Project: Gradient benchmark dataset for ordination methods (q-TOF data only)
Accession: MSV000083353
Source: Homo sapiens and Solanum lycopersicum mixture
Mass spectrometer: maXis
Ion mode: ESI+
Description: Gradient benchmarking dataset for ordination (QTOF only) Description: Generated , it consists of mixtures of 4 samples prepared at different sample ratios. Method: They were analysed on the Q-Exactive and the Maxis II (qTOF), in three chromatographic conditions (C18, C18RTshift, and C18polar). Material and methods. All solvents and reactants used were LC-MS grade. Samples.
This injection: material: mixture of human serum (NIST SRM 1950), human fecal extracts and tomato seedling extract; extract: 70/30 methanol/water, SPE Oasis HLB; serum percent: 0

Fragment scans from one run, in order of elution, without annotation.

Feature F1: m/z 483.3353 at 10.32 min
**33-100%** 481.362
**8-33%** 481.250 451.330 423.350 339.220 297.096 283.264 270.929 266.922 255.235 248.877 220.063 215.943 197.070 193.078 188.065 181.085 169.011 125.101 123.039 121.102 85.028

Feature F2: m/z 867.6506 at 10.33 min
**33-100%** 485.360 481.363
**8-33%** 486.364 483.340 482.364 469.361 447.307 405.295
**0-8%** 523.283 489.236 488.235 487.366 487.334 483.258 481.245 427.150 325.809 323.148 277.137 207.174 189.016 170.989

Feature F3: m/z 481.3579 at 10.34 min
**33-100%** 481.361
**0-8%** 351.175 347.144 272.931 242.904 237.109 235.133 234.953 210.111 185.027 183.995 179.006 177.089 169.017 153.987 144.099 131.971 123.111 123.085

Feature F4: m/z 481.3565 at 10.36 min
**33-100%** 479.344 377.218 360.204 351.127 345.205 339.989 268.945 256.266 240.908 238.919 235.093 228.877 228.226 209.879 185.008 179.994 167.034 167.003 155.988 85.025

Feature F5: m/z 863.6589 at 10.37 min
**33-100%** 481.364
**8-33%** 482.371 405.297
**0-8%** 483.371

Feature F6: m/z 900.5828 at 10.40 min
**33-100%** 864.576 508.304 355.263
**8-33%** 865.584 712.537 711.531 509.311 492.306 357.276 356.268 339.265 337.247 309.260 245.157
**0-8%** 882.579 866.584 526.315 510.317 490.294 358.278 338.265 310.259

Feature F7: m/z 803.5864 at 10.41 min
**33-100%** 421.292 405.298
**8-33%** 422.297 406.301
**0-8%** 361.271

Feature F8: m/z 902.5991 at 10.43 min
**33-100%** 493.315 492.311
**8-33%** 508.305 494.321 357.277 355.259 339.269
**0-8%** 884.593 405.300 356.269 337.254 321.259 309.259 236.091 215.180

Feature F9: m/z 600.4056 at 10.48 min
**33-100%** 221.153 165.090
**8-33%** 440.294 352.235 340.237 313.218 287.198 247.170 234.160 222.156 203.144 185.131 181.120 163.111 159.117 151.073 147.080 145.101 119.085
**0-8%** 427.284 325.217 171.117

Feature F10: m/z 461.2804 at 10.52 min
**33-100%** 165.090
**8-33%** 461.286 191.103 166.095 164.083
**0-8%** 401.262 205.121 203.108 177.091 137.094

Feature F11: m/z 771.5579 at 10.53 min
**33-100%** 401.271 393.297
**8-33%** 771.567 403.282 402.270 401.214 394.300 358.279 357.276
**0-8%** 753.493 469.328 405.310 404.320 394.249 391.283 385.291 315.235 305.248 279.224 209.081 184.079 121.105

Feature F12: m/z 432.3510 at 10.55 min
**33-100%** 414.348 151.074
**8-33%** 415.352 191.106 152.078 150.066
**0-8%** 192.108 177.088 164.082

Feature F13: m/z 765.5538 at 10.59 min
**33-100%** 357.278 355.263
**8-33%** 730.548 729.542 373.271 358.282 356.266 339.268 337.252 309.257
**0-8%** 310.261 245.155 215.178

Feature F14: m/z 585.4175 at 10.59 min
**33-100%** 173.131 145.100 109.100
**8-33%** 558.015 223.145 221.152 209.132 201.164 197.132 185.130 183.117 175.148 171.115 159.115 157.101 149.094 147.116 133.098 131.085 119.086 107.082 105.069

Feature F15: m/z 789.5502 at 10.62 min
**33-100%** 789.562 787.548 407.312
**8-33%** 408.317 395.256 184.073
**0-8%** 771.543 397.271

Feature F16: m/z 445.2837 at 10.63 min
**33-100%** 385.271 165.089
**8-33%** 386.271 303.262 248.097 205.124 203.175 177.089 166.093 164.083 163.151 159.115 139.073 137.095 135.117 133.100 131.080 121.101 119.083 109.101 97.098 93.070

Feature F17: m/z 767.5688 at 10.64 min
**33-100%** 357.278 355.264
**8-33%** 729.549 373.273 358.281 356.265 309.258
**0-8%** 339.268 337.250 245.154

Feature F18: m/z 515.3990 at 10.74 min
**33-100%** 165.090
**8-33%** 256.264 166.096
**0-8%** 283.264 137.095 123.044 109.098

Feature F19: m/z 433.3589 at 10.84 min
**33-100%** 151.074
**8-33%** 191.106 152.078
**0-8%** 205.121 150.066 123.078

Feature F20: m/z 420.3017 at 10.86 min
**33-100%** 136.038
**8-33%** 402.299 376.323 154.048 110.058 108.043
**0-8%** 267.273 248.125 220.096

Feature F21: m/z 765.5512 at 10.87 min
**33-100%** 374.278 373.271 357.278 355.263 309.255
**8-33%** 405.295 392.283 391.285 373.219 358.282 356.263 337.254 310.261
**0-8%** 356.231 339.280 338.256 293.221 235.174 221.154 217.194 207.133 107.086

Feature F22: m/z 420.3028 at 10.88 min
**33-100%** 136.038
**8-33%** 402.299 154.049 137.041 110.059 108.043
**0-8%** 376.320 164.033 138.054

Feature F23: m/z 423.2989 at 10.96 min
**33-100%** 136.039
**8-33%** 421.312 420.313 403.300 402.296 154.051 137.041 110.060 108.043
**0-8%** 363.276 291.184 177.165 156.055 139.058 138.052 121.099 109.044 95.077 80.050

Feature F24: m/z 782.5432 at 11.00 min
**33-100%** 464.282 184.073
**8-33%** 525.499 524.501 465.285 339.267 321.257 215.179 208.066 203.184
**0-8%** 423.313 405.298 403.252 382.200 356.199 340.274 312.276 243.199 232.100 229.161 201.161 159.118

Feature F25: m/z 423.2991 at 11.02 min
**33-100%** 421.312 136.037
**8-33%** 403.306 402.306 364.290 363.275 237.111 215.177 190.091 164.031 163.148 154.051 149.135 111.065 110.096 109.101 101.057

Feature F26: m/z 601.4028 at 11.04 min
**33-100%** 340.240 221.151 203.141 165.089
**8-33%** 599.404 352.238 325.220 312.207 299.200 287.196 223.162 222.157 204.144 190.134 166.092 161.094 149.096 147.116 147.080 145.100 133.101 121.100

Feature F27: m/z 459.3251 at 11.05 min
**33-100%** 225.101 224.094
**8-33%** 431.337 237.101 223.087 144.081
**0-8%** 291.080 222.075

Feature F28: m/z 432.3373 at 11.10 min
**33-100%** 166.084 120.079
**8-33%** 121.081
**0-8%** 167.089 165.090 151.074 136.043 103.051 95.086

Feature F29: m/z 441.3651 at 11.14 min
**33-100%** 287.238 235.168 233.192 215.178 191.178 189.162 149.132 149.095 135.116 123.117
**8-33%** 423.358 303.230 288.245 257.231 217.161 201.164 191.146 179.140 177.162 147.118 137.136 109.101

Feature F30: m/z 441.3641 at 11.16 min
**33-100%** 287.234 235.166 233.188 189.164 177.162 149.131 149.095 135.116
**8-33%** 423.361 288.238 217.161 191.179 187.149 173.132 163.112 161.133 147.116 137.132 133.098 123.115 109.099 107.085

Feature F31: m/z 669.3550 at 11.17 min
**33-100%** 306.280
**8-33%** 669.359 622.042 364.100 318.056 307.282 306.243 286.027
**0-8%** 496.468 411.344 366.107 365.095 346.077 345.158 337.172 320.037 307.254 288.018 287.033 231.119 137.059 121.099

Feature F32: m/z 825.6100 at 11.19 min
**33-100%** 397.311
**8-33%** 398.313 357.275 184.072
**0-8%** 753.587 358.275

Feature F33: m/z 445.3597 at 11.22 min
**33-100%** 165.090
**8-33%** 429.371 428.363 205.121 191.105 177.090 166.092 164.082
**0-8%** 203.105 189.091 163.109 149.095

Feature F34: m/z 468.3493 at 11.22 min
**33-100%** 468.356
**8-33%** 305.280 186.064
**0-8%** 285.187 204.072 171.018 166.095 137.092 130.983

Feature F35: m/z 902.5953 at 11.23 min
**33-100%** 493.314 492.311
**8-33%** 357.278 339.268
**0-8%** 510.320 494.316 321.257

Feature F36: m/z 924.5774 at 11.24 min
**33-100%** 922.009 533.305 532.305 468.358
**8-33%** 923.071 922.997 580.066 483.253 481.363 477.353 239.126

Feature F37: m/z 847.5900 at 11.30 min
**33-100%** 455.319 196.140 137.057
**8-33%** 629.351 372.336 115.074

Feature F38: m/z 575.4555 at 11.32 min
**33-100%** 295.226 278.219 277.215 165.125 147.115
**8-33%** 296.225 263.235 259.203 249.221 231.210 207.138 179.140 175.145 161.131 149.131 133.102 131.084 125.094 121.100 119.084 107.086 95.084

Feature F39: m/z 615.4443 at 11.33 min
**33-100%** 335.221
**8-33%** 613.438 336.224 335.144 318.212 317.206 299.192 237.106 215.169 185.134 165.087 126.056
**0-8%** 613.396 278.232 253.099 123.118

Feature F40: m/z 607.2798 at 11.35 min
**33-100%** 607.289
**8-33%** 548.274 547.270
**0-8%** 605.431 605.394 576.261 575.264 549.282 519.227 488.259 487.251 474.251 461.225 460.225 432.196 404.208 313.169 205.074 149.135 111.080

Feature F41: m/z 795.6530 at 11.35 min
**33-100%** 409.329
**8-33%** 538.518 410.332
**0-8%** 362.314 299.254

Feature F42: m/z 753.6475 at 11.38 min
**33-100%** 467.348 409.327 367.314 180.101
**8-33%** 751.476 468.348 462.337 462.302 410.337 368.322 184.073 165.091
**0-8%** 750.519 469.360 463.333 416.338 411.334 281.143 275.202 189.163 181.106 123.043

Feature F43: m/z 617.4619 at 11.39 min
**33-100%** 615.460 540.005 335.219
**8-33%** 558.011 477.991 475.992 455.989 393.967 339.249 337.237 336.225 199.019
**0-8%** 614.455 415.966 413.978 351.959 338.236 334.941 331.952

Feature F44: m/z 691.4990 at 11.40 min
**33-100%** 409.257 353.228
**8-33%** 689.535 689.487 689.413 410.260 391.247 355.269 354.232 109.104
**0-8%** 688.489 688.423 359.243 357.264 307.180 295.112 269.135 235.132 211.146 195.133 147.114 82.037

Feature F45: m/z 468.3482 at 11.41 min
**33-100%** 305.278 186.064
**8-33%** 306.282 285.182 267.179 209.076 190.995 187.063 165.048 160.079 123.043
**0-8%** 257.211 215.108 204.076 188.085 181.084 179.000 165.126 162.137 123.119 97.067

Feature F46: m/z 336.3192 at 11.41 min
**33-100%** 280.262 182.154 168.136 154.121 140.106 98.058
**8-33%** 294.311 281.270 238.216 224.202 210.186 196.167 170.150 167.128 137.095 126.088 123.081 109.099 108.078 99.060 97.061 95.089

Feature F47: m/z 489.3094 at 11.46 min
**33-100%** 430.297 429.300
**8-33%** 229.189 220.981 218.195 209.160 205.193 191.110 189.165 182.172 177.167 175.145 166.989 163.062 147.111 137.133 135.117 123.116 107.084 95.079 91.051

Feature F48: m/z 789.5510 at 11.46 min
**33-100%** 415.281 397.272 184.070
**8-33%** 787.537 489.318 416.285 398.275 359.286 358.282 357.280 323.148 201.164

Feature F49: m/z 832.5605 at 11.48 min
**33-100%** 313.272
**8-33%** 673.497 672.492 654.481 423.329 422.328 404.315 360.232 314.277 280.264 262.253
**0-8%** 832.555 674.502 655.487 434.263 405.320 361.236

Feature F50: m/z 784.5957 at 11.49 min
**33-100%** 357.278
**8-33%** 358.281 339.265 184.072
**0-8%** 221.156

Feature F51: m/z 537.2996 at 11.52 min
**33-100%** 535.446 535.271 495.263 311.296 309.071 283.278 282.284 281.295 265.142 256.268 160.041 144.079

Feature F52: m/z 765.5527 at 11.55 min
**33-100%** 357.278
**8-33%** 358.282 355.264
**0-8%** 339.265

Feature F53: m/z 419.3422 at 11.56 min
**33-100%** 177.090 137.059
**8-33%** 191.106 175.077 150.069 138.063
**0-8%** 151.072 121.066 120.090

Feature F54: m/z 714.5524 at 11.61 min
**33-100%** 414.300
**8-33%** 415.303 357.277 339.273 321.255 243.213 215.179 201.165 161.132
**0-8%** 416.302 340.262 318.206 252.168 231.179 211.142 163.149 159.114 158.078 149.133 147.118 135.115 121.102

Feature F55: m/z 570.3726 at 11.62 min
**33-100%** 250.110 182.049
**8-33%** 515.327 514.318 502.317 196.065 194.049 183.052
**0-8%** 568.561 503.323 312.328 311.296 284.293 184.039

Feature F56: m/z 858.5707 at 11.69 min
**33-100%** 340.291 339.289 262.256
**8-33%** 699.524 698.505 681.487 423.328 422.332 404.316 360.229 280.262 263.252
**0-8%** 700.514 680.498 435.274 434.256 341.292 338.284 327.126 283.019 282.272 281.265

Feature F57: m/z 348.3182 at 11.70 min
**33-100%** 292.263 166.128 165.054 138.091 112.075 86.094
**8-33%** 264.241

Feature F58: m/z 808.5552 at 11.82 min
**33-100%** 313.271 238.254 184.073
**8-33%** 650.512 649.499 648.505 630.490 398.331 380.309 336.225 314.278 256.261 239.256
**0-8%** 808.555 805.579 410.266 399.333 395.294 209.080

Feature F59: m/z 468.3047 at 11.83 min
**33-100%** 468.307 450.300
**8-33%** 451.305 450.243 246.080 228.069 216.063
**0-8%** 452.320 409.220 316.142 293.147 256.252 232.063 144.069 93.026

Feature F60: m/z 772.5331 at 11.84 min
**33-100%** 362.306
**8-33%** 363.308 313.271
**0-8%** 712.580 460.292 336.287 314.277 142.087
